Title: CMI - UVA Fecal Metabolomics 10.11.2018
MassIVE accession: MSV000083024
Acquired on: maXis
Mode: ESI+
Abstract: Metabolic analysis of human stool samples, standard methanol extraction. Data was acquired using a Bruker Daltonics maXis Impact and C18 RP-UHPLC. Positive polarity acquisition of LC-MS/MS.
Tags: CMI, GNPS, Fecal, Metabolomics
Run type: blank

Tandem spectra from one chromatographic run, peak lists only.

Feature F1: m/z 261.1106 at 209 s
Peak m/z & abundance (%) \\
81.0707 & 8 \\
82.9812 & 6 \\
98.9760 & 3 \\
115.0060 & 7 \\
130.8812 & 4 \\
131.0029 & 6 \\
153.9818 & 5 \\
156.0999 & 9 \\
158.0910 & 4 \\
162.9626 & 3 \\
166.9351 & 7 \\
174.0193 & 4 \\
175.9697 & 8 \\
178.9428 & 6 \\
178.9869 & 7 \\
185.9842 & 4 \\
191.0131 & 7 \\
223.0779 & 2 \\
224.0538 & 7 \\
233.1101 & 4 \\
238.8062 & 5 \\
243.1597 & 5 \\
255.0436 & 6 \\
261.1131 & 100 \\

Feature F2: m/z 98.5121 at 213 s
Peak m/z & abundance (%) \\
87.0043 & 100 \\
87.5232 & 38 \\
89.5071 & 31 \\
90.9459 & 21 \\
96.0088 & 61 \\
96.5090 & 45 \\
96.5313 & 94 \\
98.5144 & 78 \\

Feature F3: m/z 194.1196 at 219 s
Peak m/z & abundance (%) \\
100.9898 & 11 \\
105.0940 & 7 \\
109.9238 & 14 \\
111.0432 & 10 \\
121.1014 & 13 \\
126.9763 & 12 \\
131.9505 & 10 \\
133.0654 & 12 \\
133.9710 & 14 \\
135.0370 & 10 \\
136.0399 & 13 \\
142.9763 & 16 \\
149.0199 & 11 \\
150.9946 & 12 \\
151.0764 & 9 \\
159.0827 & 17 \\
162.0028 & 10 \\
162.0758 & 6 \\
165.0056 & 14 \\
165.9893 & 6 \\
169.9607 & 5 \\
172.0474 & 14 \\
172.9830 & 9 \\
181.0442 & 10 \\
183.1019 & 14 \\
185.0723 & 8 \\
194.1196 & 100 \\

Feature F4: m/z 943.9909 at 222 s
Peak m/z & abundance (%) \\
135.0071 & 12 \\
166.0669 & 15 \\
174.8765 & 9 \\
176.9191 & 10 \\
205.0535 & 13 \\
239.1019 & 8 \\
265.0492 & 9 \\
292.9804 & 11 \\
297.1763 & 11 \\
351.9987 & 14 \\
365.1462 & 8 \\
368.2349 & 8 \\
391.2063 & 12 \\
393.9056 & 13 \\
441.1560 & 8 \\
446.7798 & 10 \\
447.7031 & 8 \\
448.0621 & 12 \\
474.7332 & 13 \\
478.8936 & 8 \\
483.7203 & 8 \\
516.9047 & 13 \\
545.0707 & 9 \\
693.9165 & 13 \\
775.7545 & 10 \\
826.0473 & 11 \\
887.8124 & 16 \\
943.9913 & 100 \\

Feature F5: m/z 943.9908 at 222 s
Peak m/z & abundance (%) \\
80.9502 & 11 \\
129.1011 & 25 \\
199.0736 & 17 \\
219.1343 & 14 \\
247.9346 & 12 \\
258.8347 & 10 \\
284.0972 & 11 \\
290.0634 & 14 \\
319.0053 & 14 \\
365.0597 & 12 \\
401.4383 & 15 \\
426.2427 & 16 \\
445.4369 & 12 \\
451.8865 & 18 \\
454.9626 & 11 \\
456.1245 & 11 \\
470.8822 & 11 \\
566.0520 & 11 \\
578.2137 & 18 \\
647.2458 & 14 \\
710.6158 & 15 \\
728.8950 & 16 \\
751.0671 & 13 \\
755.0745 & 18 \\
795.6735 & 12 \\
821.3778 & 17 \\
830.8204 & 14 \\
943.9987 & 100 \\

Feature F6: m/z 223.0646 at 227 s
Peak m/z & abundance (%) \\
93.0206 & 35 \\
111.1168 & 41 \\
111.9671 & 33 \\
141.0615 & 30 \\
147.9367 & 28 \\
149.0212 & 53 \\
159.9736 & 70 \\
164.9419 & 25 \\
168.0099 & 29 \\
174.0542 & 41 \\
177.0077 & 48 \\
182.9512 & 24 \\
184.9563 & 35 \\
187.1379 & 42 \\
190.9989 & 84 \\
192.0001 & 82 \\
194.9914 & 17 \\
201.1562 & 35 \\
204.9961 & 15 \\
208.0343 & 25 \\
223.0622 & 100 \\

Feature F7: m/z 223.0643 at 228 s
Peak m/z & abundance (%) \\
97.9689 & 8 \\
100.9882 & 18 \\
105.0693 & 24 \\
112.9926 & 16 \\
118.9481 & 25 \\
118.9964 & 33 \\
120.9158 & 22 \\
123.0786 & 24 \\
134.9996 & 14 \\
139.9619 & 23 \\
141.0700 & 16 \\
151.0074 & 32 \\
159.9651 & 21 \\
160.9847 & 21 \\
161.1364 & 28 \\
164.9828 & 24 \\
178.0185 & 21 \\
181.0741 & 13 \\
189.9834 & 24 \\
191.0017 & 100 \\
196.9745 & 29 \\
203.9603 & 24 \\
207.0329 & 71 \\
208.0334 & 15 \\
209.0157 & 66 \\
216.9876 & 24 \\
223.0617 & 66 \\

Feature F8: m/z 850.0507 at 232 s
Peak m/z & abundance (%) \\
79.0978 & 5 \\
129.1034 & 4 \\
162.9605 & 4 \\
176.9672 & 5 \\
182.9700 & 4 \\
192.9903 & 6 \\
209.8342 & 4 \\
212.9182 & 6 \\
216.9562 & 5 \\
227.9193 & 4 \\
245.9376 & 7 \\
256.9751 & 6 \\
267.0235 & 5 \\
298.9166 & 4 \\
338.9234 & 4 \\
349.9221 & 5 \\
359.9564 & 7 \\
451.9693 & 6 \\
523.9628 & 11 \\
543.9538 & 5 \\
563.9722 & 5 \\
584.9319 & 5 \\
601.6008 & 5 \\
674.1433 & 6 \\
676.0014 & 10 \\
807.8817 & 5 \\
808.0003 & 100 \\
809.0101 & 19 \\

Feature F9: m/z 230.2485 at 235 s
Peak m/z & abundance (%) \\
81.0704 & 11 \\
100.9699 & 10 \\
103.0770 & 11 \\
105.0691 & 8 \\
133.9661 & 15 \\
145.9999 & 11 \\
153.0490 & 19 \\
153.1005 & 10 \\
159.9703 & 11 \\
230.2513 & 100 \\

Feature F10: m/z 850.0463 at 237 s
Peak m/z & abundance (%) \\
156.0881 & 6 \\
159.1113 & 7 \\
164.9599 & 6 \\
167.0836 & 9 \\
197.0135 & 7 \\
212.9178 & 7 \\
227.9230 & 9 \\
228.9142 & 10 \\
235.1085 & 7 \\
252.1707 & 10 \\
286.1712 & 8 \\
292.9370 & 7 \\
299.9340 & 8 \\
309.9761 & 6 \\
319.9388 & 12 \\
333.8007 & 7 \\
502.9152 & 7 \\
637.0693 & 6 \\
653.8348 & 7 \\
655.9763 & 6 \\
675.9873 & 17 \\
684.7175 & 7 \\
690.9255 & 6 \\
807.9982 & 100 \\
809.0076 & 20 \\
813.8320 & 8 \\
848.2092 & 7 \\
850.0562 & 9 \\

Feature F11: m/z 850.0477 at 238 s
Peak m/z & abundance (%) \\
155.9799 & 5 \\
216.9564 & 8 \\
225.9328 & 6 \\
227.9231 & 12 \\
233.0862 & 5 \\
243.9432 & 8 \\
245.9421 & 16 \\
249.8986 & 6 \\
254.9722 & 5 \\
284.1842 & 6 \\
335.0931 & 6 \\
356.9276 & 7 \\
412.9344 & 6 \\
421.9613 & 6 \\
431.9481 & 13 \\
432.9025 & 5 \\
471.9565 & 12 \\
495.9991 & 6 \\
549.4205 & 6 \\
612.8398 & 7 \\
639.9601 & 5 \\
662.8691 & 7 \\
675.9113 & 5 \\
675.9802 & 27 \\
676.0406 & 6 \\
807.9994 & 100 \\
809.0129 & 26 \\
811.3875 & 7 \\

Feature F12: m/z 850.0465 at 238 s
Peak m/z & abundance (%) \\
133.9510 & 7 \\
197.0057 & 7 \\
210.9184 & 8 \\
212.1515 & 8 \\
225.9360 & 7 \\
240.9029 & 7 \\
248.9205 & 11 \\
288.8504 & 9 \\
291.1703 & 7 \\
317.9349 & 9 \\
319.9434 & 15 \\
338.2951 & 9 \\
339.9388 & 11 \\
377.2612 & 7 \\
460.9730 & 7 \\
497.9084 & 7 \\
562.0052 & 7 \\
564.9634 & 11 \\
583.9650 & 10 \\
675.9713 & 12 \\
693.9842 & 9 \\
722.9274 & 8 \\
762.8627 & 8 \\
798.9956 & 7 \\
807.9129 & 9 \\
807.9999 & 100 \\
809.0019 & 23 \\
850.0442 & 8 \\

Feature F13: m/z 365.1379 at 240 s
Peak m/z & abundance (%) \\
80.9499 & 7 \\
81.0685 & 10 \\
121.0197 & 6 \\
165.9739 & 10 \\
166.9770 & 6 \\
171.0328 & 13 \\
193.0850 & 9 \\
196.9551 & 8 \\
209.8816 & 9 \\
212.9516 & 10 \\
215.0348 & 9 \\
224.9825 & 7 \\
228.8847 & 4 \\
236.9316 & 9 \\
243.1835 & 11 \\
253.1060 & 6 \\
257.0815 & 10 \\
274.0285 & 11 \\
275.1780 & 7 \\
292.0166 & 8 \\
292.8424 & 4 \\
299.0302 & 9 \\
302.9434 & 10 \\
309.0230 & 7 \\
316.9752 & 8 \\
363.1825 & 6 \\
365.1331 & 100 \\

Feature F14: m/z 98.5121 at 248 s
Peak m/z & abundance (%) \\
82.9963 & 21 \\
86.0062 & 14 \\
87.0038 & 42 \\
88.0213 & 23 \\
95.0123 & 11 \\
95.8944 & 10 \\
96.0093 & 100 \\
96.9012 & 9 \\

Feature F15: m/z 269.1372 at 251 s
Peak m/z & abundance (%) \\
86.9754 & 20 \\
95.0846 & 13 \\
97.0636 & 19 \\
99.0452 & 16 \\
115.9654 & 21 \\
121.1050 & 15 \\
136.0613 & 15 \\
137.1372 & 21 \\
146.9951 & 17 \\
158.1020 & 14 \\
167.0224 & 17 \\
171.0058 & 19 \\
184.9851 & 15 \\
194.1597 & 17 \\
201.0442 & 23 \\
205.0453 & 19 \\
207.0196 & 12 \\
215.1770 & 17 \\
216.0197 & 16 \\
216.1597 & 19 \\
220.9050 & 13 \\
227.0351 & 14 \\
233.1548 & 18 \\
235.1655 & 18 \\
251.1099 & 22 \\
254.0154 & 14 \\
267.2092 & 20 \\
269.1411 & 100 \\

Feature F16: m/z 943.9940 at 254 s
Peak m/z & abundance (%) \\
80.9504 & 19 \\
112.9925 & 17 \\
115.9577 & 21 \\
123.0083 & 18 \\
126.9510 & 17 \\
143.1181 & 15 \\
178.1003 & 15 \\
201.1245 & 19 \\
212.8987 & 17 \\
221.1384 & 31 \\
282.9189 & 27 \\
292.1304 & 21 \\
305.1693 & 16 \\
319.9341 & 17 \\
345.0409 & 16 \\
350.8581 & 20 \\
354.8788 & 16 \\
393.2617 & 18 \\
398.0923 & 21 \\
448.6931 & 22 \\
470.2653 & 17 \\
477.8451 & 17 \\
663.0128 & 16 \\
702.5256 & 15 \\
720.9307 & 18 \\
813.0575 & 16 \\
846.7204 & 18 \\
944.0027 & 100 \\

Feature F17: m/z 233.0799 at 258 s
Peak m/z & abundance (%) \\
84.9583 & 8 \\
98.9874 & 5 \\
105.0332 & 5 \\
113.9657 & 9 \\
123.1181 & 5 \\
125.9878 & 6 \\
132.9445 & 8 \\
136.0764 & 10 \\
148.9512 & 5 \\
160.9934 & 6 \\
161.0163 & 7 \\
162.9746 & 6 \\
163.0744 & 11 \\
173.0829 & 4 \\
175.1485 & 7 \\
178.9405 & 5 \\
185.0170 & 5 \\
190.9980 & 7 \\
192.9396 & 3 \\
197.0323 & 6 \\
211.9466 & 5 \\
218.8932 & 6 \\
223.0623 & 8 \\
230.0014 & 7 \\
233.0815 & 100 \\

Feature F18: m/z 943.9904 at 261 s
Peak m/z & abundance (%) \\
133.0600 & 13 \\
195.0455 & 19 \\
197.0149 & 17 \\
276.1694 & 16 \\
280.8754 & 19 \\
303.0669 & 17 \\
314.8755 & 13 \\
327.9828 & 15 \\
344.7877 & 14 \\
358.9860 & 15 \\
362.8267 & 22 \\
380.7618 & 18 \\
430.7427 & 15 \\
474.8411 & 19 \\
477.0428 & 22 \\
513.0339 & 17 \\
532.7780 & 14 \\
620.8577 & 22 \\
641.0832 & 15 \\
687.4205 & 22 \\
705.8917 & 15 \\
714.2413 & 13 \\
720.2349 & 27 \\
730.1222 & 15 \\
744.7003 & 14 \\
796.1437 & 15 \\
911.5536 & 15 \\
943.9994 & 100 \\

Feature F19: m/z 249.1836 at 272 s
Peak m/z & abundance (%) \\
80.9200 & 10 \\
84.9586 & 4 \\
98.9770 & 6 \\
111.0824 & 12 \\
117.0725 & 10 \\
131.0013 & 23 \\
138.9915 & 10 \\
161.9614 & 11 \\
187.0702 & 10 \\
193.9848 & 4 \\
209.0434 & 12 \\
228.9753 & 8 \\
249.1858 & 100 \\

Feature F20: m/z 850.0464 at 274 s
Peak m/z & abundance (%) \\
135.0416 & 7 \\
153.9886 & 6 \\
185.9515 & 12 \\
185.9870 & 5 \\
207.9172 & 6 \\
212.9201 & 6 \\
218.9786 & 5 \\
227.9290 & 6 \\
228.9099 & 5 \\
229.9215 & 7 \\
245.9380 & 10 \\
247.9400 & 5 \\
248.9132 & 8 \\
259.9427 & 5 \\
304.7950 & 5 \\
327.8528 & 5 \\
370.9671 & 5 \\
424.8892 & 5 \\
477.8772 & 5 \\
543.9686 & 6 \\
571.0494 & 5 \\
655.9598 & 10 \\
675.9908 & 10 \\
677.9869 & 5 \\
808.0030 & 100 \\
809.0067 & 16 \\
810.0092 & 7 \\
850.0527 & 13 \\

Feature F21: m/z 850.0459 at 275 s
Peak m/z & abundance (%) \\
155.0817 & 5 \\
167.9385 & 5 \\
179.0130 & 6 \\
185.9518 & 9 \\
231.0552 & 5 \\
232.9133 & 5 \\
246.8701 & 6 \\
248.9118 & 5 \\
256.9639 & 5 \\
296.8871 & 5 \\
299.9269 & 13 \\
319.9236 & 7 \\
320.9119 & 5 \\
351.1905 & 5 \\
371.1643 & 6 \\
376.9084 & 6 \\
411.9390 & 13 \\
437.1690 & 5 \\
466.8568 & 6 \\
513.5976 & 6 \\
563.9824 & 5 \\
628.9847 & 6 \\
634.1393 & 6 \\
655.9661 & 8 \\
693.9886 & 11 \\
808.0034 & 100 \\
809.0016 & 20 \\
850.0428 & 9 \\

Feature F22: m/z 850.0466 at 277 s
Peak m/z & abundance (%) \\
147.0726 & 7 \\
161.9816 & 6 \\
166.9595 & 5 \\
185.9520 & 13 \\
206.1584 & 7 \\
216.0645 & 6 \\
220.0506 & 6 \\
227.9226 & 6 \\
228.9111 & 9 \\
232.9182 & 7 \\
236.9575 & 7 \\
248.9192 & 6 \\
283.0134 & 5 \\
299.9283 & 8 \\
317.9466 & 9 \\
319.9377 & 6 \\
320.9080 & 6 \\
340.9409 & 6 \\
390.9860 & 6 \\
407.1075 & 5 \\
419.9897 & 7 \\
440.0078 & 6 \\
498.3117 & 6 \\
675.9824 & 8 \\
807.7217 & 8 \\
808.0016 & 100 \\
808.9946 & 14 \\
850.0561 & 8 \\

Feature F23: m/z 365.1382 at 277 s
Peak m/z & abundance (%) \\
100.9899 & 10 \\
116.9344 & 12 \\
124.0059 & 12 \\
127.0727 & 4 \\
154.9093 & 9 \\
171.0310 & 12 \\
182.0200 & 7 \\
195.9744 & 7 \\
210.9039 & 10 \\
214.9734 & 10 \\
218.9435 & 13 \\
241.9963 & 16 \\
245.9882 & 9 \\
260.8699 & 7 \\
277.0190 & 4 \\
298.8915 & 8 \\
299.1607 & 8 \\
300.8506 & 10 \\
304.7334 & 14 \\
305.9228 & 11 \\
307.0010 & 9 \\
307.0327 & 12 \\
311.0567 & 16 \\
321.8125 & 6 \\
359.2412 & 10 \\
362.8666 & 10 \\
363.1897 & 6 \\
365.1401 & 100 \\

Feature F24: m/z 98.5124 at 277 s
Peak m/z & abundance (%) \\
76.0167 & 43 \\
78.0015 & 41 \\
82.9988 & 20 \\
85.0246 & 17 \\
87.0024 & 100 \\
88.0056 & 22 \\
88.0243 & 19 \\
89.0036 & 23 \\
95.0325 & 27 \\
96.0104 & 70 \\
97.0109 & 30 \\

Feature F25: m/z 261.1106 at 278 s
Peak m/z & abundance (%) \\
84.9577 & 5 \\
150.9666 & 6 \\
167.0219 & 7 \\
173.0179 & 6 \\
183.9774 & 8 \\
184.9516 & 9 \\
209.0361 & 8 \\
224.0236 & 10 \\
238.0379 & 6 \\
247.9641 & 7 \\
261.1131 & 100 \\

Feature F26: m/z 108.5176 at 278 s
Peak m/z & abundance (%) \\
76.9997 & 21 \\
77.9975 & 35 \\
81.0707 & 15 \\
82.9949 & 24 \\
87.0036 & 100 \\
96.0068 & 36 \\
105.0166 & 21 \\
106.0349 & 18 \\

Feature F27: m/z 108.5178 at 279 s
Peak m/z & abundance (%) \\
77.0024 & 20 \\
77.0368 & 14 \\
87.0049 & 100 \\
87.0800 & 23 \\
96.0093 & 75 \\
96.1163 & 6 \\
98.0131 & 18 \\
98.0299 & 18 \\
99.0133 & 23 \\
104.0368 & 27 \\
105.0146 & 27 \\

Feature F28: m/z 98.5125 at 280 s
Peak m/z & abundance (%) \\
82.0615 & 15 \\
87.0046 & 100 \\
88.0223 & 33 \\
94.0234 & 19 \\
96.0087 & 46 \\
97.0103 & 14 \\

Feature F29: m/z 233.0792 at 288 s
Peak m/z & abundance (%) \\
84.9597 & 17 \\
114.9547 & 4 \\
128.9909 & 6 \\
132.8945 & 6 \\
135.1318 & 3 \\
139.0066 & 9 \\
144.9550 & 15 \\
149.9412 & 4 \\
151.9404 & 3 \\
160.9931 & 4 \\
165.0063 & 9 \\
165.0248 & 8 \\
166.9783 & 4 \\
171.0191 & 6 \\
175.0341 & 6 \\
175.9942 & 6 \\
188.0879 & 6 \\
189.0082 & 5 \\
193.0092 & 5 \\
196.8598 & 6 \\
197.0083 & 6 \\
198.0105 & 6 \\
201.9949 & 6 \\
209.0696 & 8 \\
219.9769 & 6 \\
229.0187 & 8 \\
233.0827 & 100 \\

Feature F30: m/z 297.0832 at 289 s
Peak m/z & abundance (%) \\
105.0700 & 49 \\
135.0833 & 47 \\
147.1116 & 42 \\
185.0453 & 75 \\
188.1941 & 57 \\
190.9999 & 40 \\
205.0193 & 68 \\
209.0117 & 38 \\
215.0280 & 71 \\
219.1705 & 44 \\
221.1144 & 47 \\
221.2291 & 57 \\
225.0219 & 46 \\
227.0395 & 51 \\
238.9758 & 38 \\
240.8820 & 44 \\
248.1229 & 49 \\
248.9933 & 100 \\
265.1819 & 46 \\
266.0119 & 43 \\
267.0006 & 44 \\
279.2261 & 39 \\
281.0518 & 49 \\
283.0276 & 53 \\
283.9081 & 64 \\
285.0242 & 47 \\
295.1475 & 42 \\
295.1893 & 54 \\

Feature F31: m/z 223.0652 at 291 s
Peak m/z & abundance (%) \\
84.9621 & 26 \\
99.9696 & 34 \\
101.9924 & 22 \\
118.9921 & 29 \\
119.0527 & 35 \\
121.0306 & 36 \\
136.0449 & 19 \\
143.9992 & 36 \\
145.0202 & 22 \\
146.0925 & 20 \\
161.0635 & 37 \\
167.0235 & 38 \\
171.0291 & 20 \\
177.0098 & 25 \\
182.9181 & 36 \\
185.0230 & 20 \\
190.9981 & 62 \\
192.2254 & 38 \\
206.0319 & 17 \\
207.0343 & 73 \\
209.0165 & 100 \\
219.8763 & 17 \\
223.0685 & 84 \\

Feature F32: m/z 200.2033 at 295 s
Peak m/z & abundance (%) \\
83.0879 & 55 \\
88.0742 & 100 \\
95.0172 & 35 \\
116.1083 & 29 \\
139.0739 & 39 \\
155.8333 & 39 \\
155.9839 & 40 \\
157.0260 & 41 \\
157.9536 & 48 \\
159.9693 & 28 \\
162.9364 & 27 \\
162.9991 & 53 \\
164.1101 & 42 \\
178.9867 & 44 \\

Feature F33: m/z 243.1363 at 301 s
Peak m/z & abundance (%) \\
117.9828 & 48 \\
151.1499 & 59 \\
158.9090 & 47 \\
159.9666 & 39 \\
163.0828 & 64 \\
167.1069 & 64 \\
169.9345 & 48 \\
174.9780 & 53 \\
176.1449 & 41 \\
177.9579 & 83 \\
181.1287 & 64 \\
182.9773 & 64 \\
191.1073 & 45 \\
196.9781 & 41 \\
199.9885 & 70 \\
207.1149 & 52 \\
212.0154 & 50 \\
212.1492 & 100 \\
213.8818 & 44 \\
220.8726 & 33 \\
241.0190 & 67 \\

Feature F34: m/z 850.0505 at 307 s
Peak m/z & abundance (%) \\
92.0324 & 5 \\
104.0726 & 6 \\
120.0825 & 7 \\
212.9141 & 5 \\
236.9598 & 5 \\
243.9407 & 8 \\
245.9331 & 9 \\
247.0063 & 5 \\
266.9202 & 6 \\
299.9286 & 8 \\
318.9543 & 6 \\
330.9714 & 5 \\
359.9531 & 5 \\
361.0529 & 7 \\
460.9940 & 6 \\
635.9305 & 5 \\
665.1344 & 5 \\
675.9885 & 13 \\
676.9929 & 5 \\
717.6102 & 6 \\
760.9822 & 5 \\
761.4670 & 6 \\
787.8581 & 7 \\
807.8131 & 5 \\
807.9985 & 100 \\
809.0196 & 28 \\
810.0392 & 5 \\
850.0491 & 14 \\

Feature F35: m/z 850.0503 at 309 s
Peak m/z & abundance (%) \\
126.0000 & 5 \\
132.9986 & 6 \\
183.9555 & 8 \\
205.9254 & 6 \\
232.9484 & 6 \\
238.9167 & 6 \\
244.9236 & 7 \\
245.9316 & 9 \\
247.9454 & 5 \\
249.9048 & 5 \\
337.9471 & 7 \\
417.7345 & 7 \\
445.9558 & 5 \\
446.9342 & 5 \\
505.0069 & 5 \\
516.9536 & 5 \\
563.9747 & 7 \\
566.9606 & 5 \\
635.9919 & 7 \\
671.0967 & 5 \\
675.7872 & 5 \\
694.0060 & 5 \\
695.3980 & 5 \\
726.9421 & 5 \\
807.9995 & 100 \\
808.9912 & 18 \\
830.5311 & 7 \\
850.0520 & 16 \\

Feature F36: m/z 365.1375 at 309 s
Peak m/z & abundance (%) \\
97.9900 & 19 \\
143.9299 & 15 \\
157.0154 & 14 \\
165.9694 & 15 \\
191.0556 & 14 \\
194.0873 & 10 \\
199.0669 & 9 \\
201.8882 & 11 \\
205.9292 & 15 \\
217.9755 & 11 \\
241.0314 & 9 \\
256.1258 & 14 \\
263.1822 & 12 \\
267.1661 & 13 \\
273.1717 & 9 \\
281.1685 & 12 \\
320.6894 & 5 \\
321.0462 & 8 \\
321.8947 & 11 \\
324.1029 & 15 \\
341.9857 & 14 \\
350.9163 & 5 \\
361.8431 & 12 \\
365.1422 & 100 \\

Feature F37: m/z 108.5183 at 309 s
Peak m/z & abundance (%) \\
77.9972 & 15 \\
86.0072 & 12 \\
87.0042 & 85 \\
88.0042 & 10 \\
95.0132 & 14 \\
96.0096 & 100 \\
105.0145 & 15 \\
106.0159 & 14 \\

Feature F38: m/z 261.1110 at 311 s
Peak m/z & abundance (%) \\
84.9602 & 13 \\
106.0367 & 10 \\
119.0847 & 16 \\
168.9791 & 14 \\
191.0680 & 15 \\
192.9983 & 10 \\
198.0086 & 10 \\
202.8788 & 16 \\
205.0874 & 18 \\
219.1359 & 11 \\
238.8871 & 10 \\
259.1343 & 15 \\
259.1707 & 7 \\
261.1130 & 100 \\

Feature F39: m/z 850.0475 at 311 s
Peak m/z & abundance (%) \\
121.9606 & 6 \\
162.0179 & 7 \\
173.9914 & 9 \\
175.9892 & 6 \\
210.9213 & 6 \\
228.9249 & 12 \\
230.9232 & 8 \\
245.9458 & 6 \\
246.9241 & 13 \\
248.9196 & 10 \\
297.9348 & 7 \\
317.9402 & 6 \\
318.9146 & 7 \\
319.9341 & 7 \\
322.9439 & 7 \\
328.9700 & 8 \\
359.9445 & 8 \\
381.2221 & 6 \\
451.9589 & 7 \\
460.7899 & 6 \\
563.9644 & 8 \\
567.0112 & 7 \\
629.4055 & 6 \\
675.9801 & 12 \\
717.0282 & 6 \\
807.9986 & 100 \\
809.0073 & 28 \\
810.0182 & 7 \\

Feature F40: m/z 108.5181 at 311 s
Peak m/z & abundance (%) \\
76.0161 & 7 \\
79.0001 & 9 \\
79.0176 & 10 \\
87.0049 & 100 \\
90.9033 & 9 \\
91.0218 & 9 \\
95.9651 & 8 \\
96.0095 & 33 \\
99.0354 & 7 \\
105.0159 & 16 \\
106.0167 & 14 \\

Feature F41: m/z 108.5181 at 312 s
Peak m/z & abundance (%) \\
77.9995 & 18 \\
80.0597 & 8 \\
86.0105 & 17 \\
87.0048 & 100 \\
89.0036 & 9 \\
96.0103 & 63 \\
96.0332 & 14 \\
96.9949 & 6 \\
97.0094 & 12 \\
107.0109 & 16 \\

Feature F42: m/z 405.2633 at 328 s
Peak m/z & abundance (%) \\
86.0935 & 10 \\
137.9456 & 10 \\
171.0066 & 6 \\
182.8390 & 4 \\
188.9566 & 8 \\
189.1680 & 8 \\
190.0481 & 8 \\
203.9799 & 7 \\
247.0920 & 4 \\
248.9999 & 5 \\
278.9902 & 7 \\
292.0988 & 6 \\
292.9531 & 8 \\
294.1302 & 6 \\
297.0847 & 7 \\
303.1824 & 9 \\
314.9480 & 8 \\
315.8006 & 7 \\
320.9119 & 7 \\
327.1824 & 5 \\
328.1979 & 10 \\
342.9710 & 5 \\
344.9842 & 7 \\
349.2106 & 5 \\
350.9482 & 15 \\
393.9677 & 6 \\
401.1241 & 6 \\
405.2643 & 100 \\

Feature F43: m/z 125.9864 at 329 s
Peak m/z & abundance (%) \\
84.0466 & 27 \\
84.0913 & 5 \\
84.9601 & 100 \\
92.9478 & 10 \\
116.9695 & 8 \\
117.0347 & 5 \\
125.9894 & 17 \\

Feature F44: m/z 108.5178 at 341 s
Peak m/z & abundance (%) \\
77.9991 & 17 \\
81.9346 & 4 \\
83.0000 & 6 \\
87.0044 & 100 \\
90.9040 & 6 \\
96.0112 & 36 \\
96.0338 & 8 \\
97.0308 & 4 \\

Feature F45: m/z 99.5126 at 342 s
Peak m/z & abundance (%) \\
78.9969 & 19 \\
83.9378 & 13 \\
84.9448 & 23 \\
85.0226 & 12 \\
87.0051 & 93 \\
88.0047 & 66 \\
88.0267 & 16 \\
89.0000 & 16 \\
94.0290 & 16 \\
96.0109 & 19 \\
97.0094 & 100 \\
98.0079 & 17 \\

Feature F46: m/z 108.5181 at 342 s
Peak m/z & abundance (%) \\
78.0250 & 15 \\
82.9968 & 16 \\
85.0251 & 15 \\
87.0045 & 74 \\
88.0056 & 11 \\
90.9014 & 7 \\
93.0097 & 15 \\
96.0102 & 100 \\

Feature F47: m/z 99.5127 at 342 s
Peak m/z & abundance (%) \\
88.0050 & 100 \\
89.0031 & 25 \\
92.9484 & 21 \\
96.0096 & 38 \\
97.0085 & 89 \\

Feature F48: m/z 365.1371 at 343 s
Peak m/z & abundance (%) \\
84.9604 & 10 \\
89.0598 & 5 \\
91.0531 & 9 \\
124.9921 & 11 \\
135.0065 & 18 \\
140.9212 & 9 \\
141.8866 & 13 \\
166.9091 & 8 \\
188.9833 & 5 \\
207.0429 & 7 \\
245.0685 & 8 \\
250.8830 & 7 \\
258.8604 & 10 \\
261.0056 & 12 \\
262.9154 & 9 \\
276.8804 & 7 \\
293.1400 & 8 \\
330.0366 & 12 \\
332.6938 & 6 \\
363.1091 & 8 \\
363.2427 & 7 \\
365.1332 & 100 \\

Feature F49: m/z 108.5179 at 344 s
Peak m/z & abundance (%) \\
79.0001 & 23 \\
83.9982 & 11 \\
87.0039 & 100 \\
88.0060 & 19 \\
90.9002 & 5 \\
93.0593 & 10 \\
94.0267 & 12 \\
95.0096 & 13 \\
96.0090 & 64 \\
98.0076 & 12 \\
99.0131 & 12 \\
105.0104 & 8 \\
105.0399 & 12 \\

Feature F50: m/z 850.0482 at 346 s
Peak m/z & abundance (%) \\
102.9855 & 5 \\
166.9533 & 5 \\
175.9882 & 5 \\
234.9720 & 5 \\
243.0708 & 5 \\
243.9405 & 7 \\
248.9172 & 6 \\
250.2731 & 5 \\
282.8426 & 5 \\
298.9629 & 5 \\
319.9384 & 7 \\
347.1403 & 5 \\
377.0606 & 6 \\
409.1144 & 5 \\
431.9545 & 9 \\
451.9568 & 6 \\
460.7255 & 6 \\
484.7767 & 6 \\
513.9647 & 6 \\
543.9419 & 8 \\
675.9729 & 6 \\
743.6401 & 5 \\
789.1337 & 5 \\
807.9113 & 7 \\
808.0003 & 100 \\
809.0132 & 14 \\
817.6771 & 7 \\
850.0606 & 15 \\

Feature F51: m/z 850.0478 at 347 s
Peak m/z & abundance (%) \\
151.9921 & 5 \\
164.9296 & 6 \\
199.9659 & 5 \\
212.9141 & 7 \\
227.9297 & 7 \\
232.9234 & 5 \\
234.9659 & 5 \\
236.9640 & 15 \\
248.9174 & 14 \\
254.9740 & 6 \\
274.1503 & 5 \\
299.9287 & 6 \\
320.8950 & 6 \\
339.1990 & 5 \\
375.9637 & 5 \\
389.7086 & 6 \\
430.7273 & 6 \\
467.7213 & 5 \\
521.6903 & 5 \\
526.9427 & 5 \\
615.9596 & 7 \\
659.1448 & 5 \\
675.9852 & 8 \\
759.7276 & 5 \\
807.9971 & 100 \\
809.0223 & 8 \\
810.0322 & 6 \\
850.0405 & 12 \\
